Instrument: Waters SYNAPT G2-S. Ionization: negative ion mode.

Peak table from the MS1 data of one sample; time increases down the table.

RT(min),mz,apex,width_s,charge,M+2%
2.40,181.016,1.6e2,76,-,-
2.40,222.085,1.2e2,20,-,-
2.48,295.156,1.8e2,58,-,-
2.48,333.206,1.6e2,23,-,-
2.48,101.981,1.5e2,73,-,-
2.48,138.104,1.3e2,49,-,-
2.48,353.145,1.2e2,35,-,-
2.48,179.000,1.0e2,20,-,-
2.53,204.957,2.4e2,64,-,-
2.53,275.092,1.9e2,58,-,-
2.53,249.978,1.7e2,104,-,-
2.53,471.333,1.7e2,55,-,-
2.53,381.161,1.4e2,38,-,-
2.53,469.286,1.3e2,44,-,-
2.53,298.247,1.2e2,23,-,-
2.58,333.138,2.5e2,64,-,-
2.58,310.149,1.8e2,108,-,-
2.58,280.968,1.6e2,23,-,-
2.58,387.286,1.6e2,23,-,-
2.58,263.078,1.5e2,110,-,-
2.58,186.045,1.5e2,32,-,-
2.58,135.045,1.5e2,32,-,-
2.58,485.279,1.4e2,67,-,-
2.58,425.260,1.3e2,21,-,-
2.58,192.030,1.2e2,32,-,-
2.58,336.231,1.0e2,41,-,-
2.63,237.079,1.8e2,43,-,-
2.63,437.197,1.6e2,66,-,-
2.63,1031.576,1.4e2,84,-,-
2.63,401.123,1.2e2,35,-,-
2.63,287.223,1.2e2,26,-,-
2.68,186.114,2.0e2,93,-,-
2.68,196.062,1.9e2,67,-,-
2.68,337.168,1.7e2,55,-,-
2.68,353.139,1.5e2,32,-,-
2.68,85.004,1.4e2,26,-,-
2.68,223.985,1.4e2,41,-,-
2.68,557.334,1.3e2,29,-,-
2.68,197.022,1.3e2,23,-,-
2.74,306.078,1.9e2,41,-,-
2.74,209.085,1.9e2,61,-,-
2.74,351.185,1.8e2,58,-,-
2.74,489.301,1.7e2,84,-,-
2.74,473.279,1.6e2,67,-,-
2.74,215.129,1.4e2,41,-,-
2.74,337.238,1.3e2,23,-,-
2.74,316.949,1.3e2,64,-,-
2.74,409.145,1.2e2,20,-,-
2.79,485.349,2.3e2,52,-,-
2.79,514.325,2.2e2,338,-,-
2.79,267.161,2.0e2,26,-,-
2.79,963.651,1.9e2,197,-,-
2.79,196.985,1.6e2,20,-,-
2.79,1032.586,1.3e2,38,-,-
2.84,441.254,2.5e2,84,-,-
2.84,327.262,2.0e2,17,-,-
2.84,367.216,1.7e2,58,-,-
2.84,294.136,1.4e2,32,-,-
2.84,195.031,1.3e2,35,-,-
2.84,251.019,1.3e2,70,-,-
2.84,206.009,1.2e2,35,-,-
2.84,440.186,1.1e2,26,-,-
2.89,565.322,2.0e2,101,-,-
2.89,792.492,1.9e2,139,-,-
2.89,281.141,1.5e2,127,-,-
2.89,267.197,1.4e2,35,-,-
2.89,299.187,1.4e2,69,-,-
2.97,365.137,1.8e2,20,-,-
2.97,367.286,1.7e2,26,-,-
2.97,377.086,1.6e2,49,-,-
2.97,251.165,1.4e2,26,-,-
2.97,316.737,1.4e2,47,-,-
3.02,295.176,2.1e2,213,-,-
3.02,255.161,1.3e2,32,-,-
3.02,159.894,1.2e2,17,-,-
3.07,240.027,1.8e2,29,-,-
3.07,124.041,1.8e2,29,-,-
3.07,393.235,1.2e2,38,-,-
3.12,354.207,1.6e2,18,-,-
3.12,285.136,1.3e2,37,-,-
3.12,297.021,1.2e2,93,-,-
3.17,237.114,1.8e2,23,-,-
3.17,409.192,1.4e2,38,-,-
3.17,277.073,1.3e2,29,-,-
3.22,473.287,2.5e2,67,-,-
3.22,337.172,1.6e2,32,-,-
3.22,254.042,1.6e2,55,-,-
3.22,308.159,1.5e2,35,-,-
3.27,328.186,2.6e2,145,-,-
3.27,963.661,2.3e2,26,-,-
3.27,277.181,1.9e2,55,-,-
3.27,443.302,1.7e2,63,-,-
3.27,331.191,1.1e2,29,-,-
3.32,805.415,2.7e2,24,-,-
3.32,381.193,2.6e2,66,-,-
3.32,279.127,2.3e2,98,-,-
3.32,186.037,2.0e2,12,-,-
3.32,338.209,1.6e2,116,-,-
3.32,319.230,1.3e2,32,-,-
3.32,423.182,9.9e1,26,-,-
